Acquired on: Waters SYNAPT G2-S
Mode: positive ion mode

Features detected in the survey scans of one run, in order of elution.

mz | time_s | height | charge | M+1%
910.221 | 1224 | 4.7e2 | - | -
714.047 | 1224 | 3.9e2 | - | -
1170.298 | 1225 | 5.0e2 | - | -
1198.065 | 1225 | 4.1e2 | - | -
608.045 | 1225 | 3.9e2 | - | -
819.088 | 1225 | 3.8e2 | - | -
1173.312 | 1225 | 7.3e2 | - | -
336.093 | 1225 | 6.7e2 | - | -
133.029 | 1225 | 4.2e2 | - | -
1096.315 | 1227 | 5.9e2 | - | -
983.266 | 1229 | 5.5e2 | - | -
711.057 | 1229 | 4.3e2 | - | -
878.246 | 1229 | 3.8e2 | - | -
355.066 | 1230 | 5.2e2 | - | -
338.043 | 1231 | 6.6e2 | - | -
1100.300 | 1231 | 3.6e2 | - | -
762.209 | 1232 | 6.0e2 | - | -
711.051 | 1232 | 5.5e2 | - | -
801.235 | 1233 | 5.9e2 | - | -
1172.315 | 1234 | 7.0e2 | - | -
614.170 | 1234 | 6.2e2 | - | -
539.147 | 1234 | 3.8e2 | - | -
1190.070 | 1235 | 6.0e2 | - | -
556.040 | 1235 | 4.3e2 | - | -
951.260 | 1236 | 7.5e2 | - | -
1057.283 | 1236 | 7.2e2 | - | -
161.041 | 1236 | 4.9e2 | - | -
609.044 | 1237 | 4.5e2 | - | -
336.046 | 1237 | 4.0e2 | - | -
985.251 | 1237 | 3.6e2 | - | -
877.244 | 1237 | 7.6e2 | - | -
1132.287 | 1237 | 5.8e2 | - | -
1171.299 | 1237 | 4.7e2 | 1 | 113
279.088 | 1237 | 4.0e2 | - | -
711.053 | 1239 | 5.4e2 | - | -
801.227 | 1239 | 8.3e2 | - | -
346.172 | 1243 | 8.1e2 | - | -
1192.064 | 1243 | 6.0e2 | - | -
191.070 | 1244 | 6.8e2 | - | -
715.047 | 1244 | 5.5e2 | - | -
1198.053 | 1244 | 4.7e2 | - | -
763.197 | 1244 | 4.3e2 | 1 | 36
751.220 | 1244 | 3.7e2 | - | -
1196.059 | 1245 | 5.8e2 | - | -
1100.286 | 1246 | 4.0e2 | - | -
552.047 | 1247 | 4.7e2 | - | -
1026.278 | 1247 | 4.5e2 | - | -
362.361 | 1247 | 4.6e2 | - | -
1131.298 | 1247 | 7.3e2 | - | -
338.043 | 1248 | 6.6e2 | - | -
391.046 | 1248 | 5.8e2 | - | -
983.239 | 1249 | 6.5e2 | - | -
1192.069 | 1249 | 5.5e2 | - | -
466.973 | 1249 | 4.7e2 | - | -
1100.303 | 1249 | 4.1e2 | - | -
711.055 | 1249 | 5.3e2 | - | -
763.202 | 1249 | 5.2e2 | - | -
1194.061 | 1251 | 6.3e2 | - | -
281.045 | 1251 | 5.2e2 | - | -
326.370 | 1251 | 4.2e2 | - | -
836.225 | 1251 | 5.8e2 | - | -
802.229 | 1251 | 5.4e2 | - | -
182.187 | 1251 | 4.9e2 | - | -
249.074 | 1251 | 3.9e2 | - | -
442.050 | 1253 | 6.6e2 | - | -
521.972 | 1253 | 4.9e2 | - | -
605.054 | 1253 | 6.7e2 | - | -
1170.329 | 1253 | 7.1e2 | - | -
609.042 | 1253 | 4.3e2 | - | -
1025.284 | 1254 | 8.8e2 | - | -
539.151 | 1254 | 4.4e2 | - | -
415.027 | 1254 | 3.9e2 | - | -
237.020 | 1254 | 3.8e2 | - | -
910.228 | 1256 | 3.8e2 | - | -
1172.323 | 1256 | 3.7e2 | - | -
951.261 | 1257 | 8.6e2 | 1 | 47
1132.293 | 1257 | 7.6e2 | - | -
338.039 | 1257 | 3.9e2 | - | -
1099.297 | 1258 | 6.6e2 | - | -
516.531 | 1259 | 3.6e2 | - | -
1131.274 | 1259 | 3.6e2 | - | -
1190.063 | 1259 | 3.8e2 | - | -
236.057 | 1260 | 6.5e2 | - | -
984.244 | 1260 | 5.2e2 | - | -
1192.055 | 1260 | 4.8e2 | 1 | 40
552.049 | 1261 | 5.1e2 | - | -
450.038 | 1262 | 5.1e2 | - | -
161.041 | 1262 | 4.2e2 | - | -
1059.269 | 1262 | 4.0e2 | - | -
984.252 | 1263 | 6.5e2 | - | -
1099.285 | 1263 | 4.9e2 | - | -
336.088 | 1263 | 4.4e2 | - | -
1194.048 | 1263 | 4.4e2 | - | -
751.215 | 1263 | 4.7e2 | - | -
715.053 | 1264 | 4.0e2 | - | -
119.014 | 1264 | 3.7e2 | - | -
911.231 | 1265 | 3.6e2 | - | -
711.053 | 1266 | 5.2e2 | 1 | 61
442.167 | 1266 | 4.4e2 | - | -
713.049 | 1266 | 7.2e2 | - | -
242.278 | 1266 | 6.2e2 | - | -
355.063 | 1266 | 6.6e2 | - | -
230.243 | 1266 | 4.4e2 | - | -
836.208 | 1266 | 4.0e2 | - | -
910.243 | 1267 | 4.8e2 | - | -
951.267 | 1267 | 8.1e2 | - | -
605.050 | 1267 | 6.5e2 | - | -
1190.070 | 1267 | 4.3e2 | - | -
607.047 | 1271 | 7.6e2 | - | -
1198.054 | 1271 | 4.4e2 | - | -
464.977 | 1271 | 4.2e2 | - | -
723.517 | 1271 | 4.2e2 | - | -
607.043 | 1271 | 5.9e2 | - | -
877.245 | 1273 | 5.0e2 | - | -
1131.293 | 1273 | 8.8e2 | - | -
1025.283 | 1273 | 7.3e2 | - | -
191.069 | 1276 | 7.2e2 | - | -
688.195 | 1276 | 4.5e2 | - | -
605.046 | 1276 | 4.9e2 | - | -
800.237 | 1276 | 6.9e2 | - | -
877.238 | 1276 | 6.4e2 | - | -
715.053 | 1276 | 5.0e2 | - | -
336.046 | 1276 | 3.8e2 | - | -
910.235 | 1277 | 8.5e2 | - | -
1128.274 | 1277 | 4.5e2 | - | -
237.053 | 1277 | 3.8e2 | - | -
1172.318 | 1277 | 6.0e2 | - | -
1058.280 | 1277 | 4.9e2 | - | -
161.043 | 1278 | 4.1e2 | - | -
1097.309 | 1278 | 8.7e2 | - | -
258.274 | 1278 | 5.5e2 | - | -
660.047 | 1278 | 3.9e2 | - | -
713.051 | 1278 | 8.0e2 | - | -
950.248 | 1280 | 4.6e2 | - | -
801.238 | 1280 | 4.3e2 | - | -
450.040 | 1280 | 4.1e2 | - | -
1194.072 | 1281 | 4.0e2 | - | -
1198.052 | 1281 | 3.9e2 | - | -
762.207 | 1281 | 7.5e2 | 1 | 25
984.256 | 1281 | 6.1e2 | 1 | 45
517.978 | 1281 | 4.0e2 | - | -
550.616 | 1281 | 8.6e2 | - | -
487.496 | 1281 | 8.0e2 | - | -
951.252 | 1281 | 7.8e2 | - | -
751.214 | 1281 | 5.0e2 | - | -
1171.293 | 1281 | 4.1e2 | - | -
722.514 | 1284 | 3.6e2 | - | -
605.052 | 1287 | 5.2e2 | - | -
710.187 | 1288 | 4.3e2 | - | -
141.034 | 1288 | 6.1e2 | - | -
113.003 | 1289 | 3.8e2 | - | -
1099.293 | 1291 | 6.8e2 | - | -
715.052 | 1291 | 5.6e2 | - | -
763.198 | 1291 | 3.8e2 | - | -
819.080 | 1291 | 3.7e2 | - | -
762.209 | 1292 | 6.5e2 | - | -
1098.287 | 1293 | 6.6e2 | - | -
1100.293 | 1294 | 5.0e2 | - | -
415.028 | 1294 | 3.7e2 | - | -
160.047 | 1294 | 7.9e2 | - | -
910.241 | 1294 | 5.7e2 | - | -
1196.057 | 1294 | 5.1e2 | - | -
539.152 | 1294 | 4.8e2 | - | -
362.363 | 1294 | 4.7e2 | - | -
837.215 | 1294 | 3.8e2 | - | -
1173.318 | 1294 | 4.3e2 | - | -
1056.284 | 1295 | 8.5e2 | - | -
713.047 | 1295 | 6.5e2 | - | -
605.051 | 1298 | 5.5e2 | - | -
605.047 | 1301 | 5.5e2 | - | -
763.204 | 1301 | 4.0e2 | - | -
1174.311 | 1301 | 3.8e2 | - | -
516.530 | 1301 | 3.6e2 | - | -
910.234 | 1301 | 8.1e2 | - | -
242.279 | 1301 | 7.1e2 | - | -
464.977 | 1301 | 4.0e2 | - | -
237.053 | 1302 | 4.0e2 | - | -
609.044 | 1302 | 3.6e2 | - | -
985.252 | 1303 | 3.7e2 | - | -
539.146 | 1304 | 5.0e2 | - | -
1132.280 | 1307 | 4.8e2 | - | -
550.614 | 1307 | 7.8e2 | - | -
911.234 | 1307 | 3.6e2 | - | -
346.171 | 1308 | 8.9e2 | - | -
1131.294 | 1308 | 7.7e2 | - | -
1099.297 | 1308 | 6.0e2 | - | -
712.048 | 1308 | 3.6e2 | - | -
688.194 | 1308 | 4.2e2 | - | -
468.968 | 1308 | 3.9e2 | - | -
326.371 | 1308 | 3.8e2 | - | -
215.252 | 1308 | 4.6e2 | - | -
550.050 | 1308 | 3.6e2 | - | -
340.039 | 1308 | 5.0e2 | - | -
1196.050 | 1308 | 4.5e2 | - | -
1132.287 | 1309 | 5.8e2 | - | -
1024.294 | 1309 | 4.2e2 | - | -
658.049 | 1309 | 3.9e2 | - | -
801.228 | 1310 | 7.8e2 | - | -
521.970 | 1312 | 4.8e2 | - | -
442.053 | 1312 | 3.9e2 | - | -
1132.297 | 1314 | 5.8e2 | - | -
877.242 | 1315 | 7.5e2 | - | -
523.969 | 1315 | 4.2e2 | - | -
182.189 | 1315 | 3.6e2 | - | -
258.275 | 1316 | 5.5e2 | - | -
338.043 | 1317 | 5.3e2 | - | -
161.040 | 1317 | 4.6e2 | - | -
660.051 | 1317 | 4.2e2 | - | -
1099.287 | 1317 | 7.2e2 | - | -
464.977 | 1317 | 3.7e2 | - | -
182.187 | 1318 | 4.8e2 | - | -
1026.283 | 1318 | 4.2e2 | - | -
1057.293 | 1318 | 3.7e2 | - | -
346.171 | 1318 | 7.5e2 | - | -
517.976 | 1318 | 5.8e2 | - | -
1172.323 | 1318 | 5.4e2 | - | -
1059.264 | 1318 | 3.6e2 | - | -
550.617 | 1318 | 7.1e2 | - | -
1058.275 | 1319 | 6.9e2 | - | -
552.047 | 1319 | 5.9e2 | - | -
1194.072 | 1319 | 4.0e2 | - | -
1131.299 | 1319 | 3.6e2 | - | -
689.180 | 1320 | 3.8e2 | - | -
802.221 | 1321 | 4.5e2 | - | -
539.154 | 1322 | 4.2e2 | - | -
519.974 | 1322 | 6.2e2 | - | -
715.045 | 1322 | 5.0e2 | - | -
466.973 | 1322 | 4.5e2 | - | -
985.255 | 1322 | 5.5e2 | - | -
519.126 | 1322 | 3.8e2 | - | -
237.018 | 1322 | 3.7e2 | - | -
362.362 | 1323 | 4.7e2 | - | -
836.231 | 1323 | 3.9e2 | - | -
607.045 | 1323 | 7.1e2 | - | -
1099.295 | 1323 | 6.8e2 | - | -
603.052 | 1323 | 3.8e2 | - | -
609.045 | 1323 | 3.8e2 | - | -
281.044 | 1324 | 4.2e2 | - | -
395.039 | 1324 | 3.8e2 | - | -
346.172 | 1325 | 7.4e2 | - | -
713.050 | 1325 | 5.2e2 | - | -
878.228 | 1325 | 3.6e2 | - | -
878.247 | 1327 | 4.7e2 | - | -
237.054 | 1327 | 4.3e2 | - | -
258.274 | 1329 | 5.0e2 | - | -
1098.310 | 1329 | 4.5e2 | - | -
236.991 | 1329 | 3.7e2 | - | -
951.260 | 1330 | 8.3e2 | - | -
570.582 | 1330 | 3.8e2 | - | -
391.044 | 1332 | 5.4e2 | - | -
763.200 | 1332 | 4.7e2 | - | -
521.971 | 1332 | 5.8e2 | - | -
517.980 | 1332 | 4.1e2 | - | -
751.223 | 1332 | 3.6e2 | - | -
362.360 | 1333 | 4.7e2 | - | -
355.062 | 1333 | 6.6e2 | 1 | 29
285.328 | 1333 | 3.8e2 | - | -
519.977 | 1334 | 4.7e2 | - | -
340.040 | 1334 | 4.4e2 | - | -
1173.312 | 1335 | 8.0e2 | - | -
1025.267 | 1335 | 7.0e2 | - | -
660.048 | 1335 | 3.7e2 | - | -
503.038 | 1336 | 7.2e2 | - | -
468.968 | 1336 | 4.0e2 | - | -
614.166 | 1336 | 8.7e2 | - | -
1058.266 | 1336 | 6.5e2 | - | -
450.036 | 1336 | 4.5e2 | - | -
517.976 | 1336 | 5.7e2 | - | -
503.094 | 1336 | 4.9e2 | - | -
237.052 | 1336 | 3.7e2 | - | -
161.041 | 1340 | 5.5e2 | - | -
336.089 | 1340 | 5.4e2 | - | -
495.052 | 1340 | 4.8e2 | - | -
236.052 | 1340 | 4.3e2 | - | -
609.044 | 1340 | 3.8e2 | - | -
689.184 | 1340 | 3.7e2 | - | -
605.048 | 1341 | 5.5e2 | - | -
539.150 | 1342 | 4.7e2 | - | -
910.240 | 1342 | 6.5e2 | - | -
731.980 | 1342 | 4.0e2 | - | -
230.243 | 1343 | 4.3e2 | - | -
1025.278 | 1343 | 7.8e2 | - | -
1172.303 | 1343 | 6.0e2 | - | -
268.296 | 1343 | 3.7e2 | - | -
119.013 | 1344 | 4.7e2 | - | -
710.191 | 1344 | 4.0e2 | - | -
237.021 | 1344 | 3.7e2 | - | -
1173.315 | 1345 | 6.4e2 | - | -
801.232 | 1346 | 6.7e2 | - | -
1132.291 | 1346 | 6.8e2 | - | -
1196.046 | 1346 | 3.7e2 | - | -
836.218 | 1347 | 8.0e2 | - | -
715.048 | 1347 | 4.8e2 | - | -
281.044 | 1347 | 4.4e2 | - | -
391.046 | 1349 | 3.6e2 | - | -
519.978 | 1349 | 3.6e2 | - | -
802.236 | 1350 | 5.4e2 | - | -
984.241 | 1350 | 4.6e2 | - | -
951.261 | 1350 | 7.8e2 | 1 | 52
607.050 | 1350 | 5.2e2 | - | -
237.019 | 1350 | 5.1e2 | - | -
836.225 | 1350 | 4.8e2 | - | -
336.093 | 1350 | 4.7e2 | - | -
837.216 | 1350 | 4.6e2 | - | -
751.216 | 1350 | 4.3e2 | - | -
466.973 | 1350 | 5.7e2 | - | -
689.190 | 1350 | 4.1e2 | - | -
1192.065 | 1352 | 4.6e2 | - | -
660.047 | 1352 | 3.8e2 | - | -
1058.257 | 1352 | 3.6e2 | - | -
487.495 | 1353 | 8.1e2 | - | -
614.167 | 1353 | 6.2e2 | 1 | 42
103.018 | 1353 | 4.3e2 | - | -
1100.294 | 1353 | 4.0e2 | - | -
191.068 | 1353 | 3.7e2 | - | -
391.043 | 1354 | 4.6e2 | - | -
1198.059 | 1354 | 4.5e2 | - | -
442.169 | 1354 | 4.1e2 | - | -
340.040 | 1356 | 4.8e2 | - | -
450.038 | 1356 | 4.5e2 | - | -
1025.286 | 1356 | 7.4e2 | - | -
1098.304 | 1356 | 7.0e2 | - | -
1099.291 | 1356 | 5.8e2 | - | -
355.065 | 1356 | 5.3e2 | - | -
985.256 | 1356 | 3.8e2 | - | -
910.234 | 1357 | 7.3e2 | - | -
464.975 | 1358 | 4.1e2 | - | -
801.234 | 1360 | 7.0e2 | - | -
1131.297 | 1360 | 6.5e2 | - | -
952.256 | 1360 | 3.8e2 | - | -
909.249 | 1361 | 7.0e2 | - | -
1057.279 | 1361 | 4.7e2 | - | -
836.229 | 1361 | 4.7e2 | - | -
519.981 | 1361 | 3.8e2 | - | -
263.101 | 1363 | 3.6e2 | - | -
355.061 | 1363 | 6.8e2 | - | -
242.279 | 1363 | 5.8e2 | - | -
763.201 | 1363 | 3.9e2 | - | -
141.034 | 1364 | 5.1e2 | - | -
877.248 | 1364 | 6.8e2 | - | -
1192.063 | 1366 | 4.7e2 | - | -
113.003 | 1367 | 5.3e2 | - | -
1059.271 | 1367 | 4.9e2 | - | -
519.974 | 1367 | 7.8e2 | - | -
326.372 | 1367 | 4.6e2 | - | -
1174.308 | 1367 | 3.8e2 | - | -
951.261 | 1367 | 8.0e2 | - | -
1099.291 | 1367 | 7.0e2 | - | -
1190.073 | 1367 | 4.5e2 | - | -
1196.063 | 1367 | 4.3e2 | - | -
495.051 | 1367 | 4.7e2 | - | -
660.047 | 1369 | 4.8e2 | - | -
713.052 | 1370 | 5.0e2 | - | -
362.361 | 1370 | 4.9e2 | - | -
836.210 | 1373 | 5.7e2 | - | -
1099.297 | 1373 | 6.1e2 | - | -
495.057 | 1373 | 4.2e2 | - | -
1026.280 | 1375 | 4.8e2 | 1 | 44
447.120 | 1375 | 3.7e2 | - | -
253.029 | 1376 | 4.3e2 | - | -
466.972 | 1376 | 5.9e2 | - | -
910.238 | 1377 | 5.7e2 | 1 | 71
517.980 | 1377 | 4.4e2 | - | -
1129.304 | 1377 | 5.5e2 | - | -
268.294 | 1377 | 4.0e2 | - | -
607.044 | 1377 | 5.3e2 | - | -
983.234 | 1377 | 3.9e2 | - | -
658.052 | 1377 | 3.7e2 | - | -
1173.308 | 1378 | 6.9e2 | - | -
539.152 | 1378 | 6.3e2 | - | -
521.972 | 1378 | 6.0e2 | - | -
1194.061 | 1378 | 4.9e2 | - | -
1198.052 | 1378 | 4.5e2 | - | -
1100.297 | 1378 | 4.2e2 | - | -
103.019 | 1378 | 3.9e2 | - | -
715.046 | 1378 | 4.8e2 | - | -
1133.280 | 1378 | 3.8e2 | - | -
877.247 | 1379 | 6.5e2 | - | -
338.042 | 1379 | 6.1e2 | - | -
689.181 | 1379 | 3.7e2 | - | -
1170.329 | 1379 | 7.0e2 | - | -
711.054 | 1381 | 3.7e2 | - | -
1058.269 | 1381 | 7.0e2 | - | -
763.196 | 1381 | 3.9e2 | - | -
503.039 | 1381 | 6.3e2 | - | -
442.049 | 1381 | 6.0e2 | - | -
660.049 | 1383 | 3.7e2 | - | -
877.240 | 1386 | 5.9e2 | 1 | 47
1057.287 | 1387 | 3.8e2 | - | -
607.048 | 1387 | 4.4e2 | - | -
450.038 | 1387 | 3.9e2 | - | -
236.991 | 1388 | 4.7e2 | - | -
281.045 | 1388 | 4.6e2 | - | -
1194.060 | 1388 | 7.1e2 | - | -
346.174 | 1388 | 5.7e2 | - | -
984.238 | 1388 | 4.1e2 | - | -
724.518 | 1388 | 4.0e2 | - | -
802.227 | 1388 | 5.6e2 | - | -
149.025 | 1388 | 4.8e2 | - | -
1172.309 | 1389 | 8.0e2 | - | -
